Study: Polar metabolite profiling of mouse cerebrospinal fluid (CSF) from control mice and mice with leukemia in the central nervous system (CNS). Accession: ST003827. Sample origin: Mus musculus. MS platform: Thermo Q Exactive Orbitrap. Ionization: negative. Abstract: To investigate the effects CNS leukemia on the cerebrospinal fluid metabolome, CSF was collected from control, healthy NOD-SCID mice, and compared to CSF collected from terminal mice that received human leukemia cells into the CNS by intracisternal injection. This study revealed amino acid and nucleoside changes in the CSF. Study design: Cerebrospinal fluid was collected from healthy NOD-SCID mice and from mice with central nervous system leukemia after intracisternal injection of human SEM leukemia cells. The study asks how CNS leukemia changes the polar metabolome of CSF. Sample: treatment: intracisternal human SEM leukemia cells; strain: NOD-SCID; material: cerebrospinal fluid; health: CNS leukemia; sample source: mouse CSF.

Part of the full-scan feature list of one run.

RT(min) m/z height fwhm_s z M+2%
6.53 261.049 4.8e5 5 - -
6.53 166.054 4.8e5 33 - -
6.55 115.021 2.8e6 27 - -
6.55 139.051 7.5e5 16 - -
6.58 89.047 1.8e6 25 - -
6.58 433.081 1.3e6 32 - -
6.58 263.058 5.2e5 25 - -
6.58 556.983 4.4e5 11 - -
6.58 107.999 4.2e5 37 - -
6.61 89.021 3.7e6 11 - -
6.61 584.019 1.9e6 29 - -
6.61 221.013 1.1e6 19 - -
6.61 242.036 8.6e5 25 - -
6.61 275.058 8.3e5 22 - -
6.61 288.054 8.2e5 15 - -
6.61 214.053 7.6e5 32 - -
6.61 89.015 6.7e5 16 - -
6.61 229.083 6.2e5 5 - -
6.61 89.034 5.6e5 10 - -
6.61 303.054 5.3e5 7 - -
6.61 82.030 4.6e5 16 - -
6.63 161.009 2.9e6 40 - -
6.63 217.053 1.8e6 37 - -
6.63 359.080 1.6e6 27 - -
6.63 262.046 1.6e6 27 - -
6.63 198.041 7.6e5 30 - -
6.63 199.991 5.2e5 14 - -
6.63 358.083 4.9e5 18 - -
6.66 187.049 3.2e6 14 - -
6.66 89.047 1.3e6 11 - -
6.66 287.058 1.2e6 24 - -
6.66 98.025 1.2e6 44 - -
6.66 585.012 7.8e5 22 - -
6.66 192.998 6.3e5 13 - -
6.66 133.031 4.9e5 22 - -
6.66 168.030 4.2e5 13 - -
6.68 391.071 8.6e5 32 - -
6.68 253.093 7.4e5 10 - -
6.69 163.061 3.4e6 19 - -
6.69 172.025 2.1e6 32 - -
6.69 179.056 1.2e6 60 - -
6.69 261.079 9.5e5 10 - -
6.69 203.037 6.2e5 14 - -
6.69 175.025 5.9e5 11 - -
6.69 627.949 4.6e5 22 - -
6.71 260.046 4.1e6 31 - -
6.71 245.047 9.6e5 20 - -
6.71 114.024 7.5e5 32 - -
6.71 319.085 6.8e5 17 - -
6.71 345.064 6.7e5 10 - -
6.71 216.056 5.9e5 17 - -
6.71 288.918 5.0e5 33 - -
6.71 335.079 4.9e5 17 - -
6.71 394.916 4.3e5 13 - -
6.74 277.074 1.5e6 14 - -
6.74 148.994 9.4e5 21 - -
6.74 154.051 5.3e5 32 - -
6.74 137.036 4.9e5 16 - -
6.76 158.046 5.3e5 22 - -
6.79 426.938 5.0e6 3 1 17
6.79 416.948 3.0e6 4 1 -
6.79 275.980 1.6e6 3 - -
6.79 303.974 1.3e6 3 - -
6.79 273.976 1.2e6 4 - -
6.79 261.981 9.8e5 3 - -
6.79 277.996 9.2e5 4 - -
6.79 395.995 8.3e5 3 - -
6.79 221.013 7.7e5 4 - -
6.79 301.012 5.8e5 4 - -
6.79 122.025 5.3e5 8 - -
6.79 154.963 5.3e5 11 - -
6.79 185.969 4.5e5 24 - -
6.82 243.062 3.5e6 18 - -
6.82 89.027 2.6e6 16 - -
6.84 153.031 6.9e5 29 - -
6.84 460.901 6.0e5 42 - -
6.84 233.048 4.5e5 24 - -
6.87 138.020 3.0e6 78 - -
6.87 99.009 1.4e6 5 - -
6.87 221.067 7.9e5 24 - -
6.87 146.018 4.4e5 43 - -
6.90 118.999 5.3e5 35 - -
6.90 122.025 4.9e5 14 - -
6.92 89.002 5.3e5 11 - -
6.95 271.027 4.5e5 28 - -
6.98 155.010 2.5e6 35 - -
6.98 213.982 1.0e6 54 - -
6.98 295.885 5.6e5 18 - -
7.00 568.983 1.0e6 23 1 -
7.00 89.021 8.0e5 5 - -
7.00 173.001 7.5e5 13 - -
7.00 178.044 5.3e5 35 - -
7.00 197.977 4.1e5 13 - -
7.03 458.903 8.8e5 48 - -
7.03 134.046 6.4e5 19 - -
7.03 270.102 4.7e5 22 - -
7.06 89.027 8.0e5 8 - -
7.08 287.041 3.1e6 25 - -
7.08 306.064 6.9e5 15 - -
7.11 201.026 2.2e6 24 - -
7.11 369.008 7.4e5 10 - -
7.11 451.074 7.2e5 17 - -
7.11 421.063 4.3e5 19 - -
7.14 175.013 1.7e6 24 - -
7.14 173.002 1.0e6 13 - -
7.14 217.003 5.4e5 18 - -
7.14 435.079 5.3e5 19 - -
7.16 351.075 4.6e6 13 1 -
7.16 430.018 1.7e6 20 1 12
7.16 279.053 1.3e6 10 - -
7.16 355.052 1.1e6 8 1 -
7.16 290.069 1.0e6 9 - -
7.16 280.104 8.9e5 15 - -
7.16 411.043 6.8e5 14 - -
7.16 178.072 6.0e5 8 - -
7.16 72.993 4.9e5 24 - -
7.16 397.026 4.8e5 15 - -
7.16 206.067 4.3e5 18 - -
7.16 227.020 4.2e5 15 - -
7.16 217.083 4.2e5 6 - -
7.18 345.027 2.4e6 10 1 7
7.18 306.053 1.5e6 10 - -
7.18 350.078 1.1e6 12 - -
7.18 403.089 6.1e5 13 - -
7.18 317.033 5.4e5 20 - -
7.18 392.101 4.4e5 10 - -
7.19 327.057 4.7e6 5 1 -
7.19 215.020 4.5e6 27 1 -
7.19 122.086 3.9e6 22 - -
7.19 116.035 3.9e6 22 - -
7.19 369.014 2.5e6 4 - -
7.19 127.999 6.8e5 35 - -
7.19 191.039 6.8e5 11 - -
7.19 266.999 6.6e5 5 - -
7.19 432.083 4.3e5 15 - -
7.19 320.068 4.3e5 5 1 -
7.21 465.070 1.9e6 10 1 -
7.22 259.046 1.7e6 12 - -
7.22 290.058 1.7e6 5 - -
7.22 129.039 8.4e5 13 - -
7.22 271.057 7.8e5 8 - -
7.22 172.062 7.7e5 17 - -
7.22 403.069 7.4e5 11 - -
7.22 112.012 6.8e5 19 - -
7.22 305.069 6.7e5 5 - -
7.22 473.075 6.5e5 6 - -
7.22 386.974 6.0e5 7 - -
7.22 378.074 6.0e5 6 - -
7.22 333.063 5.1e5 11 - -
7.22 391.089 5.0e5 31 - -
7.22 421.099 4.2e5 8 - -
7.24 377.037 5.0e6 6 1 -
7.24 507.081 2.1e6 6 - -
7.24 379.069 1.9e6 6 - -
7.24 391.070 1.4e6 8 - -
7.24 406.069 1.1e6 5 - -
7.24 364.058 1.1e6 6 - -
7.24 539.008 9.6e5 6 1 -
7.24 421.080 9.1e5 6 - -
7.24 322.123 5.8e5 7 - -
7.24 334.022 5.5e5 17 - -
7.24 506.083 4.2e5 4 - -
7.24 407.064 5.0e6 5 1 -
7.24 730.993 3.9e6 6 - -
7.24 187.073 2.8e6 8 - -
7.24 151.051 2.1e6 13 - -
7.24 362.042 1.9e6 17 - -
7.24 315.073 1.8e6 10 - -
7.24 229.036 1.7e6 10 - -
7.24 313.057 1.7e6 8 - -
7.24 363.075 1.7e6 5 - -
7.24 437.075 1.6e6 5 - -
7.24 588.040 1.5e6 5 1 -
7.24 143.035 1.5e6 16 - -
7.24 389.054 1.4e6 8 - -
7.24 169.018 1.4e6 8 - -
7.24 349.059 1.2e6 7 - -
7.24 347.044 1.2e6 11 - -
7.24 368.982 1.2e6 7 - -
7.24 258.062 1.1e6 8 - -
7.24 203.056 1.1e6 13 - -
7.24 91.249 1.1e6 8 - -
7.24 463.090 1.1e6 6 - -
7.24 495.081 1.1e6 8 - -
7.24 73.030 1.0e6 37 - -
7.24 569.020 1.0e6 6 - -
7.24 303.073 9.7e5 7 - -
7.24 283.046 9.6e5 5 - -
7.24 204.023 9.2e5 17 - -
7.24 479.085 9.0e5 6 - -
7.24 237.062 8.9e5 10 - -
7.24 169.062 8.9e5 13 - -
7.24 434.063 8.8e5 3 - -
7.24 451.091 8.5e5 6 - -
7.24 202.072 8.3e5 16 - -
7.24 347.063 7.8e5 11 - -
7.24 318.064 7.6e5 4 - -
7.24 257.011 7.2e5 5 - -
7.24 504.987 7.1e5 3 - -
7.24 231.032 7.1e5 5 - -
7.24 273.062 6.9e5 6 - -
7.24 127.040 6.3e5 6 - -
7.24 417.069 6.0e5 12 - -
7.24 511.089 6.0e5 3 - -
7.24 388.058 6.0e5 6 - -
7.24 418.081 4.8e5 6 - -
7.24 393.085 4.6e5 6 - -
7.24 402.072 4.2e5 8 - -
7.26 329.019 4.1e6 4 - -
7.26 319.048 3.6e6 7 1 -
7.26 300.073 3.4e6 6 1 -
7.26 393.049 2.8e6 14 - -
7.26 395.047 2.8e6 16 1 -
7.26 435.060 2.0e6 15 1 -
7.26 329.052 1.3e6 10 - -
7.26 400.056 1.1e6 6 - -
7.26 447.060 7.1e5 22 - -
7.26 579.102 6.9e5 4 - -
7.26 275.058 6.7e5 6 - -
7.26 618.052 5.7e5 6 - -
7.26 436.091 5.7e5 5 - -
7.26 436.078 5.5e5 6 - -
7.26 416.052 5.1e5 5 - -
7.26 320.080 5.0e5 5 - -
7.26 274.038 4.8e5 5 - -
7.27 189.041 4.7e6 8 - -
7.27 204.052 4.6e6 8 - -
7.27 133.014 4.0e6 17 - -
7.27 201.041 3.9e6 11 - -
7.27 364.968 3.8e6 8 - -
7.27 173.026 3.7e6 8 - -
7.27 292.011 3.7e6 7 - -
7.27 277.038 3.7e6 5 - -
7.27 364.973 3.3e6 7 - -
7.27 155.046 3.1e6 10 - -
7.27 174.041 3.1e6 8 - -
7.27 246.030 3.0e6 6 - -
7.27 249.062 2.9e6 7 - -
7.27 276.053 2.8e6 5 - -
7.27 364.070 2.4e6 6 - -
7.27 557.019 2.4e6 5 1 -
7.27 318.051 2.3e6 5 - -
7.27 199.025 2.3e6 14 - -
7.27 142.015 2.1e6 8 - -
7.27 247.046 2.0e6 13 - -
7.27 333.047 1.6e6 6 - -
7.27 401.040 1.6e6 4 - -
7.27 106.981 1.6e6 6 - -
7.27 273.073 1.5e6 15 - -
7.27 83.014 1.5e6 17 - -
7.27 387.059 1.5e6 5 - -
7.27 193.055 1.5e6 8 - -
7.27 155.035 1.4e6 65 - -
7.27 272.972 1.4e6 5 - -
7.27 364.961 1.4e6 6 - -
7.27 419.051 1.4e6 5 - -
7.27 274.057 1.4e6 13 - -
7.27 377.073 1.3e6 10 - -
7.27 120.038 1.3e6 8 - -
7.27 361.045 1.3e6 5 - -
7.27 125.991 1.2e6 6 - -
7.27 122.007 1.2e6 10 - -
7.27 139.999 1.2e6 6 - -
7.27 132.030 1.1e6 8 - -
7.27 264.073 1.1e6 21 - -
7.27 188.057 1.1e6 11 - -
7.27 137.036 1.1e6 40 - -
7.27 234.062 1.0e6 8 - -
7.27 271.046 1.0e6 8 - -
7.27 167.005 1.0e6 14 - -
7.27 461.061 1.0e6 5 - -
7.27 262.057 1.0e6 8 - -
7.27 395.064 1.0e6 6 - -
7.27 246.062 1.0e6 10 - -
7.27 452.041 1.0e6 6 - -
7.27 183.030 9.9e5 40 - -
7.27 131.035 9.6e5 16 - -
7.27 276.042 9.4e5 5 - -
7.27 225.041 9.4e5 11 - -
7.27 357.048 9.2e5 9 - -
7.27 394.081 9.1e5 5 - -
7.27 244.047 8.9e5 8 - -
7.27 365.180 8.8e5 5 - -
7.27 344.030 8.7e5 6 - -
7.27 385.090 8.6e5 11 - -
7.27 255.062 8.5e5 11 - -
7.27 366.040 8.1e5 6 - -
7.27 184.025 8.0e5 10 - -
7.27 409.080 8.0e5 6 - -
7.27 232.046 7.9e5 8 - -
7.27 220.083 7.8e5 9 - -
7.27 230.067 7.3e5 21 - -
7.27 202.036 7.2e5 10 - -
7.27 435.095 7.1e5 6 - -
7.27 392.053 6.8e5 13 - -
7.27 218.067 6.7e5 13 - -
7.27 345.064 6.5e5 6 - -
7.27 332.062 6.4e5 3 - -
7.27 419.084 6.4e5 19 - -
7.27 561.092 6.4e5 6 - -
7.27 327.036 6.3e5 7 - -
7.27 144.067 6.1e5 8 - -
7.27 343.033 6.1e5 7 - -
7.27 300.041 6.0e5 5 - -
7.27 464.073 6.0e5 8 - -
7.27 256.046 5.9e5 15 - -
7.27 477.053 5.8e5 11 - -
7.27 228.052 5.8e5 11 - -
7.27 270.062 5.8e5 10 - -
7.27 123.015 5.7e5 6 - -
7.27 389.041 5.5e5 8 - -
7.27 173.046 5.4e5 11 - -
7.27 509.096 5.2e5 5 - -
7.27 551.106 5.0e5 6 - -
7.27 475.091 4.8e5 6 - -
7.27 431.051 4.7e5 3 - -
7.27 319.035 4.6e5 3 - -
7.27 291.008 4.3e5 7 - -
7.27 386.093 4.3e5 5 - -
7.27 407.084 4.2e5 7 - -
7.29 419.065 3.1e6 8 1 -
7.29 593.961 3.0e6 6 1 20
7.29 301.038 2.0e6 5 - -
7.29 345.047 1.1e6 22 - -
7.29 536.108 6.5e5 6 - -
7.29 313.104 5.1e5 13 - -
7.30 359.063 4.3e6 10 1 37
7.30 113.024 4.3e6 11 - -
7.30 245.030 4.1e6 14 - -
7.30 169.014 4.1e6 8 - -
7.30 377.054 3.8e6 5 1 -
7.30 365.036 3.5e6 10 - -
7.30 304.068 3.2e6 7 - -
7.30 75.011 2.7e6 6 - -
7.30 72.993 2.6e6 6 - -
7.30 277.057 2.6e6 7 - -
7.30 433.066 2.1e6 5 - -
7.30 175.025 2.1e6 16 - -
7.30 381.970 1.9e6 6 - -
7.30 361.079 1.8e6 19 1 -
7.30 77.013 1.8e6 10 - -
7.30 392.065 1.8e6 13 - -
7.30 149.046 1.6e6 8 - -
7.30 417.049 1.6e6 12 - -
7.30 298.003 1.5e6 15 - -
7.30 239.020 1.5e6 24 - -
7.30 522.959 1.5e6 5 - -
7.30 215.068 1.4e6 10 - -
7.30 152.035 1.4e6 27 - -
7.30 418.068 1.4e6 8 - -
7.30 537.091 1.3e6 6 - -
7.30 255.015 1.2e6 5 - -
7.30 287.008 1.2e6 4 - -
7.30 295.056 1.1e6 12 - -
7.30 430.067 1.0e6 6 - -
7.30 376.057 9.7e5 5 - -
7.30 393.068 9.6e5 4 - -
7.30 331.048 9.5e5 6 - -
7.30 462.057 8.9e5 10 - -
7.30 156.030 8.4e5 10 - -
7.30 299.041 8.1e5 21 - -
7.30 355.976 8.1e5 6 - -
7.30 74.991 7.7e5 6 - -
7.30 246.015 7.6e5 3 - -
7.30 313.021 7.5e5 5 - -
7.30 446.062 7.3e5 6 - -
7.30 284.041 7.2e5 5 - -
7.30 248.078 7.2e5 18 - -
7.30 315.053 7.2e5 7 - -
7.30 353.073 6.8e5 6 - -
7.30 359.043 6.6e5 13 - -
7.30 198.041 6.5e5 16 - -
7.30 354.040 6.5e5 11 - -
7.30 185.046 6.5e5 13 - -
7.30 276.073 6.5e5 10 - -
7.30 506.068 6.1e5 6 - -
7.30 286.057 6.0e5 10 - -
7.30 399.072 6.0e5 6 - -
7.30 345.084 5.6e5 16 - -
7.30 255.051 5.5e5 5 - -
7.30 533.096 5.4e5 10 - -
7.30 253.036 5.3e5 11 - -
7.30 489.070 5.3e5 5 - -
7.30 517.065 4.6e5 8 - -
7.30 303.084 4.6e5 8 - -
7.30 444.047 4.5e5 5 - -
7.30 494.098 4.5e5 5 - -
7.30 330.084 4.4e5 16 - -
7.30 346.048 4.4e5 10 - -
7.30 519.080 4.3e5 10 - -
7.31 362.055 3.6e6 6 1 -
7.31 244.015 2.2e6 4 - -
7.31 527.008 1.9e6 6 1 -
7.31 387.038 1.8e6 6 - -
7.31 230.011 1.6e6 13 - -
7.31 259.027 6.3e5 8 - -
7.31 375.038 4.7e5 12 - -
7.32 330.016 5.0e6 5 - -
7.32 71.014 4.5e6 16 - -
7.32 505.065 4.0e6 6 - -
